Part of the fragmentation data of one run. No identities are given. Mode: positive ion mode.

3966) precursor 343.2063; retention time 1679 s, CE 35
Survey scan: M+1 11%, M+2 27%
Mass = 198.782,213.153,261.821,280.096,297.011,298.155,301.313,302.037,302.973,306.958,322.809,325.315,327.069,334.159
RA = 4.1,7.5,4.4,14.1,27.6,25.5,9.1,12.9,5.6,10.1,4.1,100.0,8.7,4.3

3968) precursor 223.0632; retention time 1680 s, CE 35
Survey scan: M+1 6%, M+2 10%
Mass = 183.057,207.051,208.075,209.104
RA = 2.3,100.0,19.4,10.0

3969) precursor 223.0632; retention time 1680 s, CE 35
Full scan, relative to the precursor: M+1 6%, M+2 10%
Mass = 183.047,207.104,208.106,210.120
RA = 10.7,6.5,100.0,8.3

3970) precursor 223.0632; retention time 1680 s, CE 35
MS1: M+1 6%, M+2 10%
Mass = 184.106,207.208,209.072,211.029
RA = 3.6,2.3,100.0,8.9

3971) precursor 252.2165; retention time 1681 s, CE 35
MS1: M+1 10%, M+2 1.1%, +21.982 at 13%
Mass = 189.170,207.167,211.032,229.033,234.204
RA = 2.1,100.0,22.3,4.7,9.5

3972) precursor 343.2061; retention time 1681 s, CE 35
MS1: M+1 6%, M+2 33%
Mass = 206.886,213.123,273.056,280.327,285.014,297.129,298.223,299.281,307.324,320.019,325.142,326.660,329.169,335.652
RA = 2.9,5.1,4.8,11.5,5.3,24.0,34.1,15.2,11.3,4.8,100.0,14.9,6.4,5.7

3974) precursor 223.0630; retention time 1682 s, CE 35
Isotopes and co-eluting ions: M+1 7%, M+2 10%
Mass = 183.067,207.081,208.053,209.054
RA = 2.4,100.0,20.4,9.9

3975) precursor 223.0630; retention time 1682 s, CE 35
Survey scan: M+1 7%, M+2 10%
Mass = 183.088,207.247,208.087,210.117
RA = 12.2,7.3,100.0,10.0

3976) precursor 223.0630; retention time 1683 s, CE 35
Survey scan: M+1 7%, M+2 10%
Mass = 184.024,207.059,209.054,211.037
RA = 3.8,2.2,100.0,9.9

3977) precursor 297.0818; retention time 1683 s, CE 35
Mass = 251.188,279.310,281.086
RA = 2.1,6.7,100.0

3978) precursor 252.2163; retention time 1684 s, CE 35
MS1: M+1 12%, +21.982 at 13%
Mass = 151.164,207.199,210.999,224.197,228.905,234.221,235.840,237.266
RA = 2.1,100.0,24.2,2.9,6.5,11.0,5.2,2.4

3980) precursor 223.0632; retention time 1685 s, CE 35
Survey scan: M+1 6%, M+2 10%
Mass = 183.105,207.106,208.183,209.043,210.062
RA = 2.4,100.0,20.3,9.0,2.5

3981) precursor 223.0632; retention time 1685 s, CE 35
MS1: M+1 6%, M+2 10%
Mass = 183.016,207.216,208.110,210.105
RA = 10.5,6.8,100.0,10.4

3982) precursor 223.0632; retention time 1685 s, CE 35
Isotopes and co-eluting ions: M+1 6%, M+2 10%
Mass = 184.091,207.175,209.062,211.093
RA = 4.0,3.0,100.0,9.7

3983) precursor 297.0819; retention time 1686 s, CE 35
Mass = 255.926,279.200,281.180
RA = 2.3,4.9,100.0

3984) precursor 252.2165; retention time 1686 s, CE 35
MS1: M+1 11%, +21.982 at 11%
Mass = 176.142,207.175,211.023,223.134,224.103,229.013,234.011,235.104,236.014
RA = 3.2,100.0,32.1,2.1,3.7,10.9,9.2,2.1,6.3

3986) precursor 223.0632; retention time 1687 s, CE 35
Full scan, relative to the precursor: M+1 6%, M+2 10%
Mass = 183.061,207.086,208.117,209.094,210.023
RA = 3.3,100.0,18.9,10.3,2.1

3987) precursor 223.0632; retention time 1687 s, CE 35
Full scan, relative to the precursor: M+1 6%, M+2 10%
Mass = 182.991,207.251,208.057,210.049
RA = 11.4,7.6,100.0,10.3

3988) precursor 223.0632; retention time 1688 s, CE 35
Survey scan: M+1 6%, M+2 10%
Mass = 184.064,209.067,210.964
RA = 3.7,100.0,11.0

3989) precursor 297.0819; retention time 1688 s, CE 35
Mass = 255.894,279.208,281.089
RA = 2.0,4.8,100.0

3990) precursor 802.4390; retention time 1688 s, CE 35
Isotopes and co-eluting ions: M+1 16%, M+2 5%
Mass = 369.940,631.525,639.041,674.763,676.618,717.714,735.846,756.706,765.923,780.136,782.977
RA = 88.7,58.3,42.3,50.4,57.0,43.9,56.2,64.8,100.0,75.2,17.6

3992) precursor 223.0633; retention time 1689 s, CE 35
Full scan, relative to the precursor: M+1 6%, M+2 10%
Mass = 183.127,207.066,208.072,209.092,210.065
RA = 2.1,100.0,19.7,10.2,2.1

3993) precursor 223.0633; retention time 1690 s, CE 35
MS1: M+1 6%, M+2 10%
Mass = 183.074,207.261,208.070,210.086
RA = 9.7,8.5,100.0,10.4

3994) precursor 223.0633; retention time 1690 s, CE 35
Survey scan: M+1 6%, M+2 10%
Mass = 183.999,209.063,211.021
RA = 3.6,100.0,10.9

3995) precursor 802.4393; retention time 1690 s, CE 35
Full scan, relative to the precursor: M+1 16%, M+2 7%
Mass = 560.119,586.082,595.582,610.893,634.974,755.533,756.331,760.774,765.983,773.837,784.333
RA = 21.3,42.5,94.0,12.0,8.7,100.0,18.8,23.7,6.3,32.3,13.2

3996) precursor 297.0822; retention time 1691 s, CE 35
Mass = 255.947,279.155,281.193
RA = 2.1,3.6,100.0

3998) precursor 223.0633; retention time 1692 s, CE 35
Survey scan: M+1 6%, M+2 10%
Mass = 183.061,207.087,208.156,209.073
RA = 2.4,100.0,19.2,8.5

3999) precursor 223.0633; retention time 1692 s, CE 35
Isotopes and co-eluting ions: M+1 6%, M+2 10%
Mass = 183.062,207.210,208.099,210.149
RA = 10.6,6.8,100.0,10.5

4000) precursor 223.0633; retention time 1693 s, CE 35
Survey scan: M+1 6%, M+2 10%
Mass = 184.036,209.078,211.166
RA = 3.4,100.0,9.8

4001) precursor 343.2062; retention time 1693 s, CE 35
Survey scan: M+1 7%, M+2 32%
Mass = 123.021,251.806,280.101,284.863,297.070,298.088,298.995,302.023,307.305,311.087,314.830,320.039,325.338,327.259
RA = 2.4,4.2,8.9,3.2,20.2,21.5,4.5,13.9,9.7,4.9,3.5,3.3,100.0,11.4

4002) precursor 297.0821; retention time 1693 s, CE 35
Mass = 279.140,281.096
RA = 3.2,100.0

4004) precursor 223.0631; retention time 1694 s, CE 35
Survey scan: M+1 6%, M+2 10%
Mass = 183.012,207.098,208.151,209.070,210.029
RA = 2.7,100.0,19.9,8.9,2.2

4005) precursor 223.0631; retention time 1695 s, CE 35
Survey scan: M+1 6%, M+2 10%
Mass = 183.064,207.005,208.107,209.983
RA = 9.0,5.1,100.0,9.5

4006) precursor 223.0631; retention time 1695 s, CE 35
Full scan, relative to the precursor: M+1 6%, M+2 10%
Mass = 184.079,207.138,209.094,211.012
RA = 3.7,2.0,100.0,10.0

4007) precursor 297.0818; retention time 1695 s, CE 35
Mass = 255.944,279.192,281.067
RA = 2.1,4.4,100.0

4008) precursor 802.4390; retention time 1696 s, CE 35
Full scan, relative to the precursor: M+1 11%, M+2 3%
Mass = 344.892,485.246,516.065,539.238,654.968,668.999,693.976,744.642,758.901
RA = 21.5,69.0,32.9,32.9,41.8,100.0,47.9,46.9,28.9

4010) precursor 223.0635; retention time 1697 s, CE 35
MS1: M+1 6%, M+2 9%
Mass = 183.012,207.068,208.090,209.044
RA = 2.0,100.0,19.0,9.7

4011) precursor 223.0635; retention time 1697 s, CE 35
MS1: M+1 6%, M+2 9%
Mass = 183.072,208.126,210.019
RA = 10.8,100.0,10.9

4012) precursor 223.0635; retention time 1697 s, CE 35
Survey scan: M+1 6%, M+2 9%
Mass = 184.075,207.132,209.044,211.036
RA = 3.3,2.2,100.0,9.5

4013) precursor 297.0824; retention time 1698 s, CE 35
Mass = 279.291,281.140
RA = 2.5,100.0

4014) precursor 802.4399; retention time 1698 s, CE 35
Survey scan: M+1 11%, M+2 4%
Mass = 559.266,756.603,763.515,783.970
RA = 11.9,100.0,66.4,15.0

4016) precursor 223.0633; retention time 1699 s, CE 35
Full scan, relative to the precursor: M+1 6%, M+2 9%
Mass = 183.100,207.066,208.083,209.056,210.058
RA = 2.2,100.0,20.9,10.3,2.2

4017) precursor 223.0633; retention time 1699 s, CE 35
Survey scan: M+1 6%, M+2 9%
Mass = 182.982,207.258,208.115,210.156
RA = 10.2,8.7,100.0,9.6

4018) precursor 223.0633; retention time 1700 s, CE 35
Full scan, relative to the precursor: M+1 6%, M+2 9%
Mass = 184.005,209.051,211.127
RA = 3.4,100.0,10.6

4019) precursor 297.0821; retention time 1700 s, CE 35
Mass = 279.235,281.070
RA = 6.6,100.0

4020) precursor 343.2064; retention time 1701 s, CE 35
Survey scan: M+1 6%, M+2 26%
Mass = 251.147,271.306,280.097,297.150,298.240,299.321,302.327,307.127,311.109,319.664,325.109,325.717,327.212,328.079
RA = 15.3,5.6,6.6,33.4,15.3,4.7,5.1,14.7,9.8,6.2,100.0,4.5,12.1,5.2

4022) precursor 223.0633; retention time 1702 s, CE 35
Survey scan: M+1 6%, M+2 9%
Mass = 182.991,207.075,208.072,209.068
RA = 2.3,100.0,20.7,10.1

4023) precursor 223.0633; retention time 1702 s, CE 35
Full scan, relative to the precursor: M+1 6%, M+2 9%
Mass = 182.984,208.033,210.090
RA = 10.5,100.0,9.0

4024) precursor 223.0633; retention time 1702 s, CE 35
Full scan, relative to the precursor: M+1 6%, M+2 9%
Mass = 184.094,207.126,209.069,211.074
RA = 3.8,2.4,100.0,8.2

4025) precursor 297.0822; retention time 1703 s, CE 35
Mass = 255.801,279.171,281.067
RA = 2.3,4.9,100.0

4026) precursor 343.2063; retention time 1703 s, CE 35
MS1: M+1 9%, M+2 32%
Mass = 213.213,280.284,283.283,289.276,297.060,299.305,302.173,306.245,311.262,315.312,322.756,325.308,327.117,328.058
RA = 3.9,7.4,2.6,3.8,12.0,2.7,7.4,3.4,3.5,3.2,3.1,100.0,6.2,5.3

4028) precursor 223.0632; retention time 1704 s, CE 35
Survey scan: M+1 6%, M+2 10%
Mass = 183.109,207.087,208.075,209.053,210.054
RA = 2.4,100.0,19.6,10.4,2.6

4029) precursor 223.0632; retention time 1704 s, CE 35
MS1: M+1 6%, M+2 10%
Mass = 183.034,207.104,208.092,210.109
RA = 9.9,6.2,100.0,10.6

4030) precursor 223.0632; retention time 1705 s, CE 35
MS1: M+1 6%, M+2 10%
Mass = 184.071,207.124,209.042,211.038
RA = 3.7,2.1,100.0,9.9

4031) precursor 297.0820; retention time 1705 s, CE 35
Mass = 251.120,279.060,281.065
RA = 2.3,4.8,100.0

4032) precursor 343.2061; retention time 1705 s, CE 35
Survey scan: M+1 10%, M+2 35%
Mass = 183.128,235.051,249.217,261.770,280.089,283.095,297.174,298.111,299.076,301.837,311.169,325.370,328.200,329.018
RA = 4.0,4.8,2.9,3.0,5.1,2.8,17.5,16.3,6.2,16.6,3.6,100.0,5.1,3.2

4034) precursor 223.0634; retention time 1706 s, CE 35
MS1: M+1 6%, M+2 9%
Mass = 182.987,207.096,208.160,209.058,210.023
RA = 2.4,100.0,19.0,8.7,2.1

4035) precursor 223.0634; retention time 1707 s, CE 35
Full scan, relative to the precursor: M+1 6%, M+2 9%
Mass = 182.999,207.211,208.129,210.019
RA = 9.4,8.7,100.0,9.1

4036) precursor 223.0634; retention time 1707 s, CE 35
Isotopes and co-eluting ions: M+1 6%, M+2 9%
Mass = 184.127,209.045,211.134
RA = 3.1,100.0,9.2

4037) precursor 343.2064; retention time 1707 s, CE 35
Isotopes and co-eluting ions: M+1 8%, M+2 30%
Mass = 177.096,185.152,240.252,253.186,256.201,280.180,297.104,298.110,299.146,302.096,311.317,321.223,325.260,328.215
RA = 2.6,5.7,3.3,2.8,3.5,11.5,21.8,9.4,13.9,7.6,5.2,4.0,100.0,2.5

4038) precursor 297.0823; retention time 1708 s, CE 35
Mass = 279.298,281.062
RA = 5.0,100.0

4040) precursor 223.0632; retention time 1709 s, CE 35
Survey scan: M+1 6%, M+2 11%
Mass = 183.014,207.108,208.133,209.081
RA = 2.1,100.0,18.7,9.4

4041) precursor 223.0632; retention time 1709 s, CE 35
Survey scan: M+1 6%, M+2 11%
Mass = 183.004,207.101,208.108,210.047
RA = 10.4,5.7,100.0,10.6

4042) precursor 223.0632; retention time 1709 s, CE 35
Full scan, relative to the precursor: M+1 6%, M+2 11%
Mass = 183.994,207.164,209.097,211.025
RA = 3.4,2.2,100.0,8.8

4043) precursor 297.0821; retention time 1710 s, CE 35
Mass = 279.241,281.104
RA = 3.5,100.0

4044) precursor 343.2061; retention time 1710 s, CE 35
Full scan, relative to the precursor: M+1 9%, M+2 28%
Mass = 213.078,214.982,260.770,261.963,264.140,280.183,287.110,296.989,298.051,299.353,319.986,323.200,325.237,327.222
RA = 4.0,5.6,2.9,3.4,3.0,10.8,3.4,19.0,21.2,2.7,5.8,2.8,100.0,4.7

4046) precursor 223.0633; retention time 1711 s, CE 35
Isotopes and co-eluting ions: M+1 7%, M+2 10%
Mass = 183.036,207.109,208.159,209.076
RA = 2.3,100.0,20.1,9.2

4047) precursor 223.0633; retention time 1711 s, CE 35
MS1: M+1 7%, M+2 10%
Mass = 183.005,207.025,208.102,210.043
RA = 9.7,6.1,100.0,9.6

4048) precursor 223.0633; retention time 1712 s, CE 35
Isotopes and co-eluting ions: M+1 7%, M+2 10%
Mass = 184.094,209.090,211.092
RA = 3.6,100.0,9.9

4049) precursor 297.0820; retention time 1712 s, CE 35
Mass = 255.973,279.204,281.111
RA = 2.2,4.0,100.0

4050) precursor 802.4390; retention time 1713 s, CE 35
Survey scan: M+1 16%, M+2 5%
Mass = 479.234,503.086,593.341,601.248,605.782,607.455,661.248,731.710,766.223,783.618,784.687
RA = 23.8,20.9,16.1,37.4,32.8,35.8,100.0,81.3,56.8,18.2,61.3

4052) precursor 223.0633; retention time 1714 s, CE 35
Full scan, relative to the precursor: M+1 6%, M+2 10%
Mass = 183.097,207.113,208.147,209.061,210.048
RA = 2.2,100.0,20.9,9.1,2.1

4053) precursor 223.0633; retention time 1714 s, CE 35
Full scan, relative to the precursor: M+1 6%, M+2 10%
Mass = 182.915,208.015,210.051
RA = 8.8,100.0,9.9

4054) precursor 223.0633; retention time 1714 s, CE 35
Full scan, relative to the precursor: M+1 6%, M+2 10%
Mass = 184.105,209.106,211.080
RA = 3.4,100.0,10.6

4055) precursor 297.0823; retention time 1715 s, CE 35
Mass = 279.182,281.121
RA = 3.5,100.0

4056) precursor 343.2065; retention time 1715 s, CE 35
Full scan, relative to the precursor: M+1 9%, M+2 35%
Mass = 236.928,251.084,256.257,271.096,279.168,280.259,287.260,297.016,298.332,302.137,308.186,325.175,327.015,329.141
RA = 2.8,3.2,4.3,4.5,4.8,9.0,5.1,11.9,14.2,4.7,4.9,100.0,3.5,2.6

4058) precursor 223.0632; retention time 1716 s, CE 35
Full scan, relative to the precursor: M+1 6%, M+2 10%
Mass = 182.982,207.055,208.064,209.074,210.033
RA = 2.0,100.0,19.6,10.4,2.2

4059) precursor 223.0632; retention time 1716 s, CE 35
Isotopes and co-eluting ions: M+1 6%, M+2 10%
Mass = 183.032,208.032,210.045
RA = 8.1,100.0,9.0

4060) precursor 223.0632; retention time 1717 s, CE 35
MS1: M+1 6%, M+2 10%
Mass = 184.101,207.193,209.066,211.024
RA = 2.7,2.3,100.0,8.8

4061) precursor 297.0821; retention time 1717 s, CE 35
Mass = 279.296,281.070
RA = 3.3,100.0

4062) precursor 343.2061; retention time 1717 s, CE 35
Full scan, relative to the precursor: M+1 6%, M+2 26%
Mass = 250.884,267.164,279.965,296.937,298.049,299.030,301.905,307.317,311.104,320.158,324.726,325.352,327.024,331.072
RA = 5.2,8.7,16.0,44.7,29.3,6.3,25.5,8.1,5.2,12.4,19.7,100.0,13.3,10.4

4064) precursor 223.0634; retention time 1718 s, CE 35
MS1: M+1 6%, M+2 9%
Mass = 183.072,207.081,208.157,209.066,210.061
RA = 2.4,100.0,19.5,9.5,2.2

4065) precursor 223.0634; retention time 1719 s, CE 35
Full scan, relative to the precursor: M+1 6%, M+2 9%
Mass = 183.036,207.178,208.124,210.014
RA = 9.4,6.8,100.0,9.7

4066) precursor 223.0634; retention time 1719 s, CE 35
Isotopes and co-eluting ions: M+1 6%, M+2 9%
Mass = 184.016,207.056,209.077,211.071
RA = 3.5,2.4,100.0,10.4

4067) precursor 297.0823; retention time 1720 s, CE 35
Mass = 279.239,281.117
RA = 3.5,100.0

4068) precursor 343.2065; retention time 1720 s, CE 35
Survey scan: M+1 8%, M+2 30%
Mass = 262.295,271.287,280.347,296.806,298.152,299.185,301.248,302.097,307.335,319.875,324.674,325.287,326.351,327.074
RA = 3.7,3.9,9.8,21.9,22.6,5.2,7.0,13.3,8.2,5.7,6.8,100.0,3.1,12.1

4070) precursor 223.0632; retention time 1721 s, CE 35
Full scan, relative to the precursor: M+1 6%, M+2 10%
Mass = 183.011,207.151,208.094,208.999,210.098
RA = 2.7,100.0,16.6,9.2,2.4

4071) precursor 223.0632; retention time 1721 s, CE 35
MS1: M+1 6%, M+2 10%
Mass = 183.038,208.112,210.035
RA = 10.7,100.0,11.7

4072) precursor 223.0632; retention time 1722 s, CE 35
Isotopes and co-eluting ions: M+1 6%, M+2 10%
Mass = 184.047,209.044,211.004
RA = 2.9,100.0,10.4

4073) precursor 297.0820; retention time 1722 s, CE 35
Mass = 279.196,281.064
RA = 3.9,100.0

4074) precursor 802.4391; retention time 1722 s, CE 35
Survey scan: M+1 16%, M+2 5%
Mass = 519.487,614.849,671.207,736.239,756.192,756.809
RA = 34.0,26.8,100.0,25.9,24.4,31.4

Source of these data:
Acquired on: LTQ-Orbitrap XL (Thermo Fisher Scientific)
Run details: blank injection
Data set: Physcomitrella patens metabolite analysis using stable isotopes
